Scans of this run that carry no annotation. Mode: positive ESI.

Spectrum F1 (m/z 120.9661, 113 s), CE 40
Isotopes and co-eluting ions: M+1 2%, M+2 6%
MAJOR [> 10 %]: 58.056 71.063 74.079

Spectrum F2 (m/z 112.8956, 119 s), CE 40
MAJOR [> 10 %]: 70.065 112.896 | MINOR [≤ 10 %]: 96.080 105.101

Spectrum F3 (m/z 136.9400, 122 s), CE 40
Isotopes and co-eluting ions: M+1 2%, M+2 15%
MAJOR [> 10 %]: 54.515 59.605 65.341 70.252 72.127 123.627

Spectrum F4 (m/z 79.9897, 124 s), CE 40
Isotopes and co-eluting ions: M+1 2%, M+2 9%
MAJOR [> 10 %]: 55.799 63.140

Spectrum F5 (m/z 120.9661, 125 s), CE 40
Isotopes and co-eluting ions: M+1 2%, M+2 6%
MAJOR [> 10 %]: 62.988 74.078

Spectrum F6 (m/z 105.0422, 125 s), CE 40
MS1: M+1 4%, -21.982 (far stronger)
MAJOR [> 10 %]: 53.344 56.382 62.060 64.016 69.692 69.696 72.113 74.467 77.490 95.226

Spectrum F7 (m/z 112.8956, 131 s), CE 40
MAJOR [> 10 %]: 70.065 96.080 112.896

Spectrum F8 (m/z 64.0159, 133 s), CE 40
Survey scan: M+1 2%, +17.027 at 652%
MAJOR [> 10 %]: 63.037

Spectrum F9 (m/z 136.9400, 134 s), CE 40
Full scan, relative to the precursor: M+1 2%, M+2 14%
MAJOR [> 10 %]: 51.653 56.867 61.847 78.463 80.936 118.942

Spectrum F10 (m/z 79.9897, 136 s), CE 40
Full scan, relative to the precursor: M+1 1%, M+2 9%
MAJOR [> 10 %]: 50.411 51.973 52.271 54.366 54.775 57.655 58.731 61.977 62.024 63.322 63.371 65.138 65.336 69.258 70.150 72.293 74.629 75.959

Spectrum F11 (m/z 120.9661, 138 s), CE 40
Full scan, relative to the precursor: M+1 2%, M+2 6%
MAJOR [> 10 %]: 52.829 54.099 74.079 103.795 118.286 119.288

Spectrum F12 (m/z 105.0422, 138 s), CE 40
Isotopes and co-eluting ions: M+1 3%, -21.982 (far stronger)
MAJOR [> 10 %]: 50.219 50.586 51.658 58.217 59.767 60.114 60.929 62.060 64.016 64.352 71.659 86.701 90.659 95.448

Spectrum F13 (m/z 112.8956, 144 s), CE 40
MAJOR [> 10 %]: 70.065 112.896 | MINOR [≤ 10 %]: 72.081 96.081

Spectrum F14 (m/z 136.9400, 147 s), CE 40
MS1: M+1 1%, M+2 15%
MAJOR [> 10 %]: 74.631 112.085

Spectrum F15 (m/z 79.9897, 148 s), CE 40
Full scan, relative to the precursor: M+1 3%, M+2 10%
MAJOR [> 10 %]: 66.432 70.441 77.618

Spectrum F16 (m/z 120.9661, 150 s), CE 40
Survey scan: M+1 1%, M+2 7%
MAJOR [> 10 %]: 51.395 62.645 74.079 80.843 80.847 90.547

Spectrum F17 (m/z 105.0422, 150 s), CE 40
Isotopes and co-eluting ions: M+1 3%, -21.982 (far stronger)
MAJOR [> 10 %]: 52.696 57.357 78.159 83.086 98.122

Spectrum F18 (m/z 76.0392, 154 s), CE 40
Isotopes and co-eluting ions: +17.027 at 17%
MAJOR [> 10 %]: 50.584 58.065 58.863 61.672

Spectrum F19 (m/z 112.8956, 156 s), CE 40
MAJOR [> 10 %]: 112.896 | MINOR [≤ 10 %]: 70.065 96.081

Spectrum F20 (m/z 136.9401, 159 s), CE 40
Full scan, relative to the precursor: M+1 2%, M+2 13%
MAJOR [> 10 %]: 121.085 125.876

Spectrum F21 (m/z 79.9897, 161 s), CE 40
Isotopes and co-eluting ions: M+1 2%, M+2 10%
MAJOR [> 10 %]: 51.926 66.965 68.197 76.432

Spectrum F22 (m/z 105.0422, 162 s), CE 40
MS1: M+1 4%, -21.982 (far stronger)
MAJOR [> 10 %]: 64.016 71.525 85.746

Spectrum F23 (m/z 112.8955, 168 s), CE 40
MAJOR [> 10 %]: 70.065 112.896 | MINOR [≤ 10 %]: 69.045 96.081

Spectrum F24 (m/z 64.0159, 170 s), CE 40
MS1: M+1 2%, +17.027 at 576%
MAJOR [> 10 %]: 51.196 56.838

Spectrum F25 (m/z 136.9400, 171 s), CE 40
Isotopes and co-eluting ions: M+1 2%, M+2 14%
MAJOR [> 10 %]: 52.351 62.803 67.499 102.997

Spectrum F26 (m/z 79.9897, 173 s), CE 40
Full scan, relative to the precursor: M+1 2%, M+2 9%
MAJOR [> 10 %]: 56.830 59.411 60.483 73.643

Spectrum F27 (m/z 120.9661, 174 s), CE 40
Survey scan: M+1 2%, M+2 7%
MAJOR [> 10 %]: 74.079 80.092 102.925

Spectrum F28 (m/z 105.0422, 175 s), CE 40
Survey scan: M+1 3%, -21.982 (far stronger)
MAJOR [> 10 %]: 54.849 61.564 64.016 95.884 96.306

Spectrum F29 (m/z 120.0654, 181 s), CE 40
MAJOR [> 10 %]: 56.050 74.060 96.085 102.055

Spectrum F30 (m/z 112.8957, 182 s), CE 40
MAJOR [> 10 %]: 70.065 112.896 | MINOR [≤ 10 %]: 96.080

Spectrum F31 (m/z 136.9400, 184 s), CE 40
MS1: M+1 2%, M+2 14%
MAJOR [> 10 %]: 61.368 76.318 77.462 79.766 110.952 131.442

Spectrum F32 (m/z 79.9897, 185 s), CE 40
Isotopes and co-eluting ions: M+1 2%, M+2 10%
MAJOR [> 10 %]: 57.177 61.719

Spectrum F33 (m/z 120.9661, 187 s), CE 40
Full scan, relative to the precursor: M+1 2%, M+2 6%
MAJOR [> 10 %]: 74.079 86.106

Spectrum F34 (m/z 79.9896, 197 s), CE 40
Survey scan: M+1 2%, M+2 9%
MAJOR [> 10 %]: 50.970 53.695 62.860

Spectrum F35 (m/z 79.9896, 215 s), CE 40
MAJOR [> 10 %]: 50.703 52.670 57.396 61.566

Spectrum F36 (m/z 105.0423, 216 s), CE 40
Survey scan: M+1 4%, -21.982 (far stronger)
MAJOR [> 10 %]: 58.108 77.393

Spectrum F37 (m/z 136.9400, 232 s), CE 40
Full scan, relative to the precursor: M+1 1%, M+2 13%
MAJOR [> 10 %]: 80.178 101.449 112.747 121.224 122.316

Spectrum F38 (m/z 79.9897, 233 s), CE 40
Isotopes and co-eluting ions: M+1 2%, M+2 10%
MAJOR [> 10 %]: 58.678

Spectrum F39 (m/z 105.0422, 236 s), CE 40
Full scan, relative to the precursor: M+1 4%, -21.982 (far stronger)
MAJOR [> 10 %]: 53.946 58.232 62.060 64.016

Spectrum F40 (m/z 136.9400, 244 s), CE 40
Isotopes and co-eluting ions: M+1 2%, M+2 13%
MAJOR [> 10 %]: 60.005 65.924 68.946

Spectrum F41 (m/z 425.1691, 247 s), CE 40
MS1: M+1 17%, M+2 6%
MAJOR [> 10 %]: 106.944 138.997 171.810 233.975 260.150 281.044 299.057 325.072 375.674 393.899

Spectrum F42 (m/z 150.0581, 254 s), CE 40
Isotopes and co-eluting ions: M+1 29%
MAJOR [> 10 %]: 56.050 83.932 100.089 104.053 110.104 133.032

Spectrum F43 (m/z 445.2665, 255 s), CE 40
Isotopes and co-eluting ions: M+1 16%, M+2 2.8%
MAJOR [> 10 %]: 59.061 | MINOR [≤ 10 %]: 89.060

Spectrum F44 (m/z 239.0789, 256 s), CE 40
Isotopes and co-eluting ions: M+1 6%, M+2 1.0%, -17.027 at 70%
MAJOR [> 10 %]: 59.061

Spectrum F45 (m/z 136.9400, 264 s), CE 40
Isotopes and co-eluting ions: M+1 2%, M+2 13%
MAJOR [> 10 %]: 58.933 101.050 106.050

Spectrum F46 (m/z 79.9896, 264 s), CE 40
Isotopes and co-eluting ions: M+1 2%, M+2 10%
MAJOR [> 10 %]: 53.216 56.545 58.661 71.474 77.940

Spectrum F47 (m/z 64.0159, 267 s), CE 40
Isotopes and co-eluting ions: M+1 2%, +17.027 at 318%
MAJOR [> 10 %]: 62.767

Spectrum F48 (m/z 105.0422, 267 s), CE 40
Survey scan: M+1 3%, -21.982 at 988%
MAJOR [> 10 %]: 58.680 64.016 64.484 77.297 93.850 98.910 100.366

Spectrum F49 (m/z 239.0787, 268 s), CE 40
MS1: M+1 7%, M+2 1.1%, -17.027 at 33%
MAJOR [> 10 %]: 59.061

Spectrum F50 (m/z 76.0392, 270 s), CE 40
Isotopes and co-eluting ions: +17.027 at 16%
MAJOR [> 10 %]: 51.032 57.360 58.065 59.443 64.734 65.633

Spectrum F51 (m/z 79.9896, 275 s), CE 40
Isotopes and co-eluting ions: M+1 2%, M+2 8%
MAJOR [> 10 %]: 50.317 58.551 75.669

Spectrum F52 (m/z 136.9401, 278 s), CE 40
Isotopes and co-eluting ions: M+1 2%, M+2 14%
MAJOR [> 10 %]: 53.034 71.092

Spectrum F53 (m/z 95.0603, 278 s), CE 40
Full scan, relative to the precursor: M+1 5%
MAJOR [> 10 %]: 54.034 95.060 | MINOR [≤ 10 %]: 56.944 56.990

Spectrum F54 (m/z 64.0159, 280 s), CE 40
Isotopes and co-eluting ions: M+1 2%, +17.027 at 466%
MAJOR [> 10 %]: 54.307 55.631 60.333

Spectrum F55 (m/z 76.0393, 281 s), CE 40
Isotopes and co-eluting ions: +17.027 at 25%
MAJOR [> 10 %]: 54.864 58.065 66.642

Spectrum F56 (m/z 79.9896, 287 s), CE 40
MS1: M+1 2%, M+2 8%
MAJOR [> 10 %]: 53.270 53.327 58.820 69.775 75.368

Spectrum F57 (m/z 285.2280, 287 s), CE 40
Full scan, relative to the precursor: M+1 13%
MAJOR [> 10 %]: 59.061

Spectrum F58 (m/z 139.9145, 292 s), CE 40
MAJOR [> 10 %]: 52.556 57.992 59.911 62.469 96.632

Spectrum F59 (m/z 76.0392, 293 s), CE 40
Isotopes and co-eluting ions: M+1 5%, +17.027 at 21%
MAJOR [> 10 %]: 54.726 56.781 58.065

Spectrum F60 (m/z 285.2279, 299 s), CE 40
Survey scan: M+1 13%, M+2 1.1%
MAJOR [> 10 %]: 59.061

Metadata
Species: Mus musculus
MS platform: Thermo Q Exactive Orbitrap
Study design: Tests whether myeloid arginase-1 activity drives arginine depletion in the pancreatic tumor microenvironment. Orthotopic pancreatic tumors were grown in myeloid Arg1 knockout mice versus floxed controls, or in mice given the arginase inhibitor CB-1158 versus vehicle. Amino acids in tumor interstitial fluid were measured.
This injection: treatment: vehicle (saline, oral gavage); material: tumor interstitial fluid (pancreatic ductal adenocarcinoma); time: 2 hours after treatment; chromatography: HILIC; XBridge Amide (100 x 4.6mm,3.5um)
Dataset: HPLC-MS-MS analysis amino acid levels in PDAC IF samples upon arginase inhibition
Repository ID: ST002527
